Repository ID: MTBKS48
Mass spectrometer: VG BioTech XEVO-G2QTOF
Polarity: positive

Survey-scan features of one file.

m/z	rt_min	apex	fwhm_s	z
280.096	12.13	3.6e2	2	-
259.173	12.14	6.6e2	1	-
182.985	12.14	5.3e2	5	-
234.963	12.14	4.0e2	4	-
88.076	12.14	3.9e2	1	-
407.303	12.15	5.6e2	1	-
400.203	12.15	3.8e2	1	-
182.986	12.16	4.6e2	1	-
234.023	12.16	3.8e2	1	-
881.596	12.16	4.4e2	0	-
236.962	12.16	4.2e2	1	-
171.151	12.16	3.9e2	4	-
101.073	12.16	4.5e2	1	-
925.622	12.17	4.9e2	2	1
400.189	12.17	3.8e2	0	-
236.966	12.17	3.2e2	1	-
102.128	12.17	6.6e2	4	-
130.160	12.17	4.0e2	1	-
881.611	12.18	5.2e2	1	1
234.966	12.18	3.4e2	2	-
837.576	12.18	3.2e2	1	-
361.245	12.18	7.8e2	1	-
146.981	12.18	5.6e2	1	-
236.963	12.19	6.7e2	1	-
185.097	12.19	3.6e2	1	-
400.202	12.20	3.6e2	1	-
881.596	12.20	3.8e2	1	-
925.623	12.20	3.5e2	1	-
234.020	12.20	4.0e2	4	-
190.963	12.21	4.7e2	1	-
338.347	12.21	3.5e2	1	-
144.979	12.21	4.0e2	1	-
881.610	12.21	3.5e2	2	-
146.980	12.21	5.1e2	1	-
793.544	12.21	3.3e2	2	-
101.070	12.22	3.7e2	1	-
400.193	12.22	5.8e2	1	-
85.076	12.22	4.6e2	2	-
338.343	12.23	5.1e2	1	-
259.171	12.23	8.1e2	5	-
196.063	12.24	9.3e2	2	-
338.341	12.24	3.8e2	1	-
400.197	12.26	4.9e2	2	-
171.149	12.26	4.2e2	1	-
234.968	12.27	3.8e2	1	-
407.296	12.27	7.5e2	2	-
362.243	12.27	3.3e2	2	-
144.984	12.27	7.7e2	1	-
85.077	12.27	4.4e2	2	-
338.338	12.27	4.2e2	2	1
234.018	12.27	5.2e2	2	-
407.306	12.27	4.7e2	2	-
182.986	12.28	7.5e2	5	-
234.964	12.29	3.4e2	1	-
400.201	12.30	5.4e2	2	-
361.243	12.31	8.1e2	2	-
234.021	12.31	5.0e2	3	-
101.073	12.31	3.4e2	1	-
407.299	12.32	8.1e2	4	-
170.096	12.32	3.9e2	1	-
338.344	12.32	4.6e2	2	-
709.519	12.33	3.8e2	1	-
259.172	12.33	5.6e2	1	-
234.964	12.33	3.7e2	4	-
400.201	12.35	4.8e2	2	-
236.964	12.35	4.4e2	1	-
708.507	12.35	7.6e2	1	1
663.464	12.36	4.8e2	1	-
407.291	12.36	5.0e2	1	1
709.524	12.36	5.1e2	4	-
764.530	12.37	7.5e2	2	-
663.458	12.37	7.4e2	1	1
171.149	12.37	3.3e2	1	-
234.017	12.37	3.5e2	1	-
763.515	12.38	8.0e2	3	1
407.299	12.38	8.7e2	4	-
764.532	12.38	5.3e2	1	-
701.413	12.38	3.9e2	2	-
279.096	12.39	9.3e2	1	-
664.465	12.39	3.3e2	3	-
763.523	12.39	5.9e2	1	-
88.076	12.39	3.3e2	2	-
101.072	12.39	4.4e2	3	-
663.449	12.39	5.9e2	3	1
338.343	12.39	4.4e2	2	-
234.962	12.39	4.2e2	1	-
765.549	12.39	3.5e2	1	-
763.508	12.40	4.9e2	1	-
259.173	12.40	3.9e2	2	-
362.241	12.40	3.4e2	2	-
234.968	12.40	4.3e2	1	-
764.519	12.41	6.1e2	1	-
141.959	12.41	3.2e2	4	-
259.167	12.41	3.9e2	1	-
280.101	12.41	3.4e2	1	-
764.530	12.42	6.5e2	1	-
709.516	12.42	4.4e2	1	-
708.515	12.43	5.8e2	1	-
663.461	12.43	3.6e2	0	-
234.965	12.44	3.5e2	2	-
88.076	12.44	3.5e2	1	-
664.532	12.44	3.4e2	1	-
407.306	12.45	5.1e2	1	-
407.298	12.45	7.4e2	3	1
171.150	12.45	3.3e2	6	-
236.963	12.46	3.9e2	2	-
378.264	12.46	3.7e2	1	-
234.968	12.48	4.1e2	2	-
146.981	12.49	4.5e2	5	-
625.470	12.49	3.9e2	2	-
259.169	12.49	6.3e2	3	-
649.547	12.49	3.7e2	1	-
101.071	12.49	3.5e2	1	-
620.514	12.50	3.6e2	1	-
625.455	12.50	3.9e2	1	-
620.506	12.50	4.2e2	2	-
400.202	12.50	3.5e2	1	-
400.194	12.50	4.5e2	1	-
85.076	12.50	4.6e2	1	-
625.464	12.50	4.2e2	1	-
648.540	12.51	8.9e2	4	-
641.442	12.51	9.3e2	3	1
361.228	12.52	5.1e2	1	-
649.550	12.52	4.3e2	1	-
234.017	12.52	5.4e2	2	-
185.096	12.52	3.5e2	1	-
642.448	12.52	4.0e2	1	-
407.307	12.53	4.2e2	1	-
642.436	12.53	3.2e2	1	-
141.959	12.53	4.9e2	1	-
407.298	12.54	5.8e2	1	-
234.964	12.54	4.2e2	1	-
85.078	12.54	3.3e2	1	-
367.376	12.55	7.3e2	2	-
259.169	12.56	4.3e2	2	-
101.072	12.56	4.1e2	2	-
110.021	12.56	3.5e2	4	-
407.299	12.56	5.8e2	2	-
338.342	12.56	3.9e2	1	-
598.431	12.56	3.5e2	1	-
400.195	12.57	4.0e2	2	-
362.245	12.57	3.8e2	4	-
361.244	12.57	5.9e2	1	-
206.017	12.57	5.7e2	1	-
190.954	12.57	5.5e2	1	-
604.505	12.57	7.6e2	1	1
124.086	12.57	4.4e2	1	-
598.418	12.58	3.4e2	1	-
162.993	12.58	4.9e2	1	-
105.954	12.58	7.5e2	3	-
190.987	12.58	5.7e2	4	-
205.038	12.58	5.5e2	1	-
361.237	12.59	8.1e2	2	-
85.076	12.59	3.6e2	1	-
597.407	12.59	7.9e2	1	-
104.107	12.59	4.7e2	4	-
605.518	12.60	4.4e2	1	-
205.036	12.60	3.5e2	2	-
206.020	12.60	5.0e2	2	-
207.038	12.60	3.3e2	2	-
597.418	12.61	5.0e2	1	-
605.513	12.61	3.8e2	1	-
399.196	12.62	8.4e2	1	-
361.230	12.62	4.8e2	1	-
361.244	12.62	4.7e2	1	-
234.017	12.63	5.7e2	1	-
105.952	12.63	4.4e2	1	-
407.299	12.63	6.1e2	1	-
259.173	12.64	3.3e2	1	-
234.013	12.64	7.2e2	1	-
399.184	12.65	6.3e2	1	1
234.963	12.65	3.8e2	1	-
232.016	12.66	8.6e2	2	-
234.017	12.66	7.5e2	3	-
259.170	12.66	3.9e2	1	-
85.075	12.66	4.0e2	1	-
259.165	12.66	3.9e2	1	-
190.958	12.67	8.6e2	6	-
361.240	12.67	7.2e2	1	-
145.985	12.68	4.8e2	2	-
560.490	12.68	6.5e2	2	-
85.077	12.68	4.4e2	1	-
147.935	12.69	6.1e2	1	-
259.168	12.69	3.4e2	1	-
103.960	12.69	3.4e2	1	-
280.097	12.69	3.3e2	1	-
145.987	12.69	4.5e2	2	-
401.192	12.70	3.3e2	1	-
361.235	12.70	7.3e2	3	-
554.401	12.70	3.8e2	1	-
196.060	12.70	5.4e2	1	-
537.412	12.71	5.1e2	2	-
88.076	12.71	6.0e2	4	-
206.016	12.71	3.4e2	1	-
554.384	12.71	3.3e2	2	-
383.220	12.72	5.2e2	1	-
145.983	12.72	4.1e2	2	-
401.188	12.72	3.8e2	2	-
259.165	12.72	3.8e2	4	-
400.194	12.72	8.6e2	2	-
259.170	12.72	3.9e2	2	-
236.964	12.73	3.5e2	1	-
190.987	12.73	6.2e2	1	-
279.093	12.74	9.2e2	2	-
204.020	12.74	8.5e2	3	-
407.309	12.74	3.4e2	1	-
149.931	12.74	8.1e2	2	-
206.016	12.74	3.6e2	1	-
147.983	12.74	4.1e2	3	-
102.128	12.74	3.4e2	2	-
122.926	12.75	4.5e2	1	-
871.194	12.75	3.6e2	1	-
361.238	12.75	7.5e2	2	-
383.223	12.75	7.2e2	1	-
192.988	12.75	3.4e2	1	-
407.299	12.76	8.5e2	1	-
171.150	12.76	3.8e2	1	-
105.954	12.76	8.0e2	3	-
286.908	12.76	8.0e2	1	-
101.071	12.76	4.4e2	1	-
259.171	12.76	3.8e2	1	-
175.118	12.76	8.6e2	1	-
226.010	12.76	7.9e2	1	-
145.988	12.76	4.1e2	1	-
458.827	12.76	4.0e2	1	-
186.021	12.76	3.7e2	1	-
354.935	12.76	9.4e2	2	-
226.014	12.76	6.7e2	1	-
207.016	12.76	5.4e2	1	-
131.130	12.76	4.7e2	1	-
341.896	12.76	4.7e2	0	-
167.011	12.76	4.7e2	1	-
181.015	12.76	4.4e2	1	-
184.019	12.76	3.8e2	1	-
217.995	12.76	8.7e2	1	-
202.997	12.76	8.6e2	1	-
132.531	12.76	7.6e2	1	-
114.017	12.76	6.8e2	1	-
159.004	12.76	6.8e2	1	-
954.604	12.76	6.6e2	1	1
91.007	12.76	5.8e2	1	-
147.951	12.76	5.6e2	1	-
92.504	12.76	5.1e2	1	-
382.924	12.76	4.9e2	1	-
172.986	12.76	4.5e2	1	-
92.006	12.76	4.4e2	2	-
212.059	12.76	4.4e2	1	-
934.647	12.76	4.1e2	1	-
186.015	12.76	4.0e2	1	-
219.990	12.76	4.0e2	1	-
213.017	12.76	3.4e2	1	-
366.111	12.76	3.4e2	1	-
336.993	12.76	3.3e2	1	-
89.507	12.77	8.0e2	2	-
106.086	12.77	7.9e2	1	-
97.969	12.77	7.0e2	1	-
954.619	12.77	6.5e2	1	-
218.045	12.77	6.1e2	1	-
399.044	12.77	5.6e2	1	-
145.979	12.77	5.5e2	2	-
188.034	12.77	5.4e2	1	-
163.991	12.77	5.2e2	1	-
127.038	12.77	5.2e2	1	-
180.989	12.77	4.7e2	2	-
959.574	12.77	4.6e2	1	-
401.037	12.77	3.6e2	1	-
293.010	12.77	8.0e2	1	-
138.995	12.77	6.9e2	1	-
613.480	12.77	6.6e2	2	1
397.036	12.77	4.8e2	1	-
109.522	12.77	4.7e2	1	-
168.521	12.77	4.3e2	1	-
614.491	12.77	4.0e2	1	-
447.047	12.77	3.8e2	1	-
334.917	12.77	3.5e2	1	-
248.860	12.77	3.2e2	1	-
354.926	12.77	6.4e2	1	-
341.902	12.77	5.8e2	0	-
345.918	12.77	5.2e2	1	-
167.522	12.77	5.0e2	1	-
179.990	12.77	4.8e2	1	-
645.294	12.77	4.7e2	1	-
486.266	12.77	3.8e2	1	-
659.308	12.77	3.7e2	1	-
289.887	12.77	6.6e2	1	-
332.909	12.77	5.7e2	1	1
300.903	12.77	4.1e2	1	-
300.875	12.77	3.8e2	1	-
274.906	12.77	3.5e2	1	-
337.146	12.77	3.4e2	1	-
304.892	12.77	7.5e2	1	-
335.150	12.77	7.4e2	2	-
315.929	12.77	5.1e2	1	-
336.918	12.77	4.8e2	1	-
180.993	12.77	4.5e2	1	-
271.893	12.77	4.1e2	1	-
306.918	12.77	3.9e2	1	-
498.258	12.77	3.7e2	1	-
278.999	12.77	3.6e2	1	-
180.002	12.78	8.6e2	1	-
165.986	12.78	7.6e2	1	-
153.959	12.78	7.5e2	2	-
167.013	12.78	6.5e2	1	-
332.917	12.78	6.2e2	2	-
313.274	12.78	4.8e2	3	-
190.977	12.78	4.8e2	1	-
293.883	12.78	8.5e2	1	-
497.251	12.78	5.0e2	1	-
487.265	12.78	4.8e2	1	-
273.894	12.78	4.2e2	1	-
382.927	12.78	3.5e2	0	-
659.360	12.78	8.4e2	2	-
180.006	12.78	8.0e2	2	-
261.872	12.78	5.2e2	2	-
138.980	12.78	4.3e2	1	-
645.307	12.78	4.1e2	1	-
288.898	12.78	3.8e2	1	-
330.889	12.78	3.3e2	1	-
252.858	12.78	6.2e2	1	-
284.908	12.78	4.3e2	1	-
295.887	12.79	6.0e2	1	-
117.959	12.79	4.6e2	1	-
181.989	12.79	7.7e2	1	-
175.121	12.79	4.0e2	2	-
174.957	12.79	3.6e2	1	-
201.975	12.79	5.6e2	1	-
313.909	12.79	3.9e2	1	-
332.905	12.79	3.6e2	0	-
183.985	12.79	3.4e2	1	-
154.966	12.79	7.7e2	1	-
256.916	12.79	5.1e2	2	-
224.985	12.79	4.0e2	1	-
158.002	12.80	4.8e2	1	-
138.967	12.80	3.7e2	1	-
284.912	12.80	3.7e2	1	-
183.963	12.80	3.8e2	1	-
179.993	12.80	5.1e2	2	-
108.962	12.80	3.8e2	3	-
149.988	12.80	7.3e2	1	-
282.913	12.81	3.4e2	1	-
165.984	12.81	7.2e2	2	-
130.010	12.81	3.8e2	1	-
179.997	12.81	3.6e2	1	-
126.972	12.82	8.1e2	6	-
138.974	12.82	4.2e2	1	-
91.504	12.83	3.8e2	2	-
180.991	12.83	3.2e2	1	-
137.989	12.84	4.2e2	1	-
138.995	12.84	3.4e2	3	-
125.967	12.84	3.3e2	1	-
158.984	12.84	3.2e2	2	-
154.968	12.84	5.1e2	2	-
146.985	12.84	3.3e2	1	-
153.959	12.84	4.1e2	1	-
195.992	12.84	9.1e2	1	-
149.989	12.85	4.8e2	2	-
140.995	12.85	6.2e2	1	-
137.967	12.85	4.6e2	1	-
128.955	12.85	3.9e2	1	-
89.507	12.85	8.8e2	3	-
180.991	12.85	3.9e2	2	-
110.518	12.85	3.4e2	1	-
156.990	12.85	7.6e2	1	-
110.521	12.85	5.0e2	3	-
199.986	12.85	4.2e2	1	-
178.992	12.86	7.9e2	2	-
186.984	12.86	5.8e2	1	-
159.964	12.87	4.1e2	0	-
186.980	12.87	4.4e2	1	-
113.017	12.87	3.8e2	1	-
195.994	12.87	8.1e2	5	-
172.957	12.87	6.9e2	2	-
171.992	12.87	6.3e2	2	-
201.976	12.87	4.7e2	2	-
158.004	12.87	4.4e2	2	-
199.978	12.88	5.5e2	1	-
110.525	12.88	3.2e2	1	-
255.922	12.88	4.9e2	1	-
256.917	12.88	8.2e2	2	-
243.883	12.88	4.4e2	1	-
283.916	12.88	5.6e2	2	-
252.922	12.88	3.5e2	1	-
255.918	12.89	5.2e2	3	-
341.810	12.89	7.7e2	2	1
217.860	12.89	3.3e2	1	-
313.814	12.89	7.6e2	1	-
280.918	12.89	3.4e2	1	-
353.835	12.89	9.4e2	2	-
354.844	12.89	8.3e2	3	-
396.734	12.89	3.4e2	1	1
149.990	12.89	3.3e2	2	-
259.885	12.89	4.0e2	1	-
249.914	12.90	3.7e2	2	-
353.830	12.90	6.0e2	2	-
239.888	12.90	5.1e2	2	-
274.860	12.90	4.5e2	1	1
280.914	12.90	4.2e2	2	-
284.912	12.90	6.2e2	1	-
243.885	12.91	4.4e2	1	-
242.885	12.91	6.4e2	2	-
